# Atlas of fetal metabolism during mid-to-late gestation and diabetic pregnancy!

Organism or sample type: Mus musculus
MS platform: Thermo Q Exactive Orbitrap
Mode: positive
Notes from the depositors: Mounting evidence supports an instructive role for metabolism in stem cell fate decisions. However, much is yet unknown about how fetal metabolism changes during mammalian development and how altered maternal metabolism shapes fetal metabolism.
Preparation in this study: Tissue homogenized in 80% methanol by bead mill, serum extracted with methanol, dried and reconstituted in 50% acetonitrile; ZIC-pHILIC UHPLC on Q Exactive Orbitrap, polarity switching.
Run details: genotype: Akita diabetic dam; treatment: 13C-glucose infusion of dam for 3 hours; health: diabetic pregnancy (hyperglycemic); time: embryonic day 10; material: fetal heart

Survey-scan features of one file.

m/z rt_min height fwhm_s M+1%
527.1653 5.49 3.8e4 19 -
235.1284 5.49 3.7e4 19 -
327.1211 5.49 3.7e4 22 -
292.1498 5.49 3.5e4 22 -
198.1235 5.49 3.5e4 34 -
216.1228 5.49 3.4e4 35 -
500.2957 5.49 3.3e4 22 -
201.1595 5.49 3.3e4 41 -
155.0562 5.49 3.1e4 28 -
168.0687 5.49 2.9e4 56 -
346.1254 5.49 2.7e4 12 -
79.5319 5.49 2.6e4 19 -
422.1039 5.49 2.6e4 15 -
867.1290 5.49 2.5e4 40 -
215.1023 5.49 2.3e4 75 -
129.1022 5.49 2.3e4 19 -
312.1648 5.49 2.2e4 12 -
173.0919 5.55 3.3e5 31 10
330.1305 5.55 3.3e5 19 14
212.0615 5.55 2.1e5 56 -
356.2172 5.55 1.7e5 25 21
282.1191 5.55 1.2e5 25 -
396.1080 5.55 1.2e5 25 -
118.1200 5.55 1.1e5 25 -
224.1126 5.55 8.0e4 34 -
376.1165 5.55 6.7e4 50 -
512.1647 5.55 6.3e4 40 -
212.0732 5.55 6.3e4 47 -
212.1149 5.55 4.6e4 72 -
73.0848 5.55 4.1e4 28 -
185.1646 5.55 3.4e4 31 -
320.1697 5.55 3.3e4 47 -
359.1840 5.55 2.9e4 25 -
861.1133 5.55 2.9e4 37 -
177.0867 5.55 2.8e4 37 -
286.1140 5.55 2.7e4 31 -
754.3820 5.55 2.5e4 19 -
733.2541 5.60 1.1e5 28 48
352.1704 5.60 1.0e5 19 -
235.0921 5.60 7.5e4 25 -
667.0865 5.60 4.5e4 50 -
248.0947 5.60 3.7e4 44 -
334.1852 5.60 3.4e4 16 -
216.0863 5.60 2.4e4 16 -
118.1011 5.65 2.2e5 25 -
245.0157 5.65 7.6e4 44 -
838.2020 5.65 6.2e4 59 -
269.1351 5.65 5.3e4 19 -
341.1732 5.65 5.1e4 22 -
113.0350 5.65 4.4e4 47 -
103.0506 5.65 2.7e4 22 -
252.1183 5.65 2.3e4 16 -
207.0762 5.65 2.1e4 22 -
244.1286 5.71 5.4e4 47 -
240.1086 5.71 4.7e4 25 -
74.0970 5.71 2.2e4 76 -
467.0420 5.71 2.0e4 16 -
100.1124 5.71 1.9e4 44 -
256.1750 5.71 1.6e4 12 -
116.0818 5.76 1.7e5 41 -
382.1249 5.76 6.6e4 22 -
203.1388 5.76 4.9e4 34 -
203.1023 5.76 4.4e4 64 -
190.1264 5.76 2.0e4 28 -
400.1142 5.81 2.2e5 41 18
267.1193 5.81 1.3e5 22 -
350.1547 5.81 6.8e4 22 -
337.1597 5.81 3.1e4 25 -
416.0876 5.81 2.9e4 12 -
611.2005 5.81 2.9e4 22 -
325.1057 5.81 2.6e4 16 -
205.0859 5.81 1.9e4 19 -
116.0364 5.86 2.9e5 35 -
160.0966 5.86 2.1e5 35 -
354.2014 5.86 1.3e5 38 23
270.0731 5.86 4.3e4 22 -
456.1026 5.86 4.3e4 22 -
150.1123 5.86 3.0e4 76 -
360.0784 5.86 2.7e4 16 -
359.2302 5.86 2.7e4 86 -
191.1298 5.86 2.2e4 12 -
206.0665 5.86 1.8e4 31 -
309.1471 5.91 9.1e4 31 -
257.0738 5.91 7.1e4 28 -
504.1352 5.91 6.9e4 16 -
117.0600 5.91 6.6e4 25 -
71.0691 5.91 5.2e4 31 -
245.1240 5.91 4.0e4 28 -
422.1817 5.91 3.4e4 65 -
273.0477 5.91 2.7e4 19 -
116.0537 5.97 3.8e5 28 8
116.0623 5.97 3.6e5 22 -
116.0884 5.97 3.0e5 28 7
138.0524 5.97 2.7e5 25 -
731.2384 5.97 2.5e5 28 55
119.0807 5.97 2.4e5 31 -
189.1231 5.97 2.3e5 35 -
122.0808 5.97 2.1e5 16 -
130.1590 5.97 1.6e5 28 -
120.0842 5.97 8.8e4 28 -
160.0343 5.97 7.4e4 25 -
282.1458 5.97 6.8e4 44 -
147.0439 5.97 6.6e4 32 -
498.2796 5.97 5.8e4 28 -
113.1079 5.97 5.3e4 19 -
119.0491 5.97 5.3e4 28 -
381.1789 5.97 4.0e4 19 -
211.1050 5.97 3.4e4 22 -
428.2384 5.97 2.4e4 22 -
136.0756 6.02 2.9e5 32 -
286.1754 6.02 1.2e5 31 17
343.2332 6.02 7.8e4 22 -
172.1201 6.02 5.6e4 25 -
219.1741 6.02 5.4e4 312 -
209.0684 6.02 5.3e4 39 -
123.0441 6.02 4.6e4 32 -
174.0385 6.02 4.0e4 28 -
354.0777 6.02 3.6e4 19 -
752.3657 6.02 3.3e4 31 76
786.1610 6.02 3.2e4 13 -
422.1578 6.02 2.6e4 50 -
327.2232 6.02 1.9e4 19 -
151.1115 6.02 1.9e4 38 -
330.1563 6.02 1.8e4 31 -
250.0505 6.07 3.5e5 28 9
116.0787 6.07 2.8e5 31 -
116.0607 6.07 2.2e5 28 -
146.0810 6.07 1.2e5 32 -
288.2023 6.07 1.2e5 25 -
445.1641 6.07 1.1e5 36 -
260.1964 6.07 9.3e4 31 -
115.9716 6.07 9.1e4 31 -
358.2269 6.07 7.3e4 130 -
112.0871 6.07 6.5e4 160 -
219.1335 6.07 4.9e4 41 -
116.0470 6.07 4.5e4 31 -
154.0263 6.07 4.2e4 16 -
306.0802 6.07 3.9e4 16 -
182.1081 6.07 3.1e4 22 -
332.1696 6.07 2.5e4 44 -
294.1805 6.07 2.2e4 16 -
182.0535 6.07 2.2e4 19 -
163.0386 6.07 2.1e4 41 -
437.1318 6.07 1.9e4 16 -
165.0544 6.12 2.6e5 35 11
226.0446 6.12 8.1e4 28 -
157.0970 6.12 7.9e4 45 -
347.0941 6.12 6.4e4 26 -
602.3590 6.12 5.3e4 38 -
116.0970 6.12 4.5e4 31 -
204.0630 6.12 3.8e4 16 -
217.1180 6.12 3.8e4 48 -
371.1215 6.12 3.4e4 19 -
90.0918 6.12 2.9e4 255 -
182.0554 6.12 2.6e4 35 -
558.1814 6.12 2.3e4 22 -
223.0959 6.12 2.1e4 47 -
332.1845 6.12 1.9e4 28 -
143.0814 6.18 2.9e5 29 8
162.0588 6.18 2.5e5 13 -
160.1258 6.18 1.2e5 16 -
161.0918 6.18 8.9e4 36 -
234.1331 6.18 8.7e4 32 -
248.1235 6.18 5.8e4 41 -
322.1865 6.18 5.0e4 19 -
433.3304 6.18 3.4e4 74 -
797.2469 6.18 3.3e4 32 -
239.0886 6.18 2.5e4 26 -
274.2120 6.18 2.4e4 26 -
239.1480 6.18 1.7e4 25 -
95.0609 6.18 1.6e4 22 -
115.0505 6.23 1.5e5 22 -
162.0952 6.23 1.0e5 26 -
279.1005 6.23 7.7e4 32 -
393.1681 6.23 7.2e4 39 -
247.0708 6.23 6.3e4 16 -
123.0405 6.23 5.4e4 48 -
369.2123 6.23 3.7e4 35 -
183.0781 6.23 2.6e4 22 -
314.0992 6.23 2.3e4 23 -
149.1173 6.23 2.3e4 23 -
137.0799 6.23 2.0e4 45 -
236.1124 6.23 1.7e4 42 -
163.1094 6.28 2.9e5 26 -
254.1230 6.28 2.0e5 23 -
471.1610 6.28 1.3e5 20 16
364.0914 6.28 1.1e5 17 -
188.0349 6.28 1.0e5 32 -
353.1547 6.28 8.0e4 23 -
276.0476 6.28 6.3e4 20 -
161.1302 6.28 6.0e4 23 -
231.0625 6.28 4.8e4 26 -
256.0813 6.28 3.3e4 26 -
338.0740 6.28 3.0e4 32 -
243.1083 6.28 2.9e4 35 -
162.1667 6.34 3.5e5 17 -
162.0979 6.34 2.4e5 13 -
162.1031 6.34 1.9e5 26 -
197.0894 6.34 1.7e5 23 -
162.1253 6.34 1.2e5 23 -
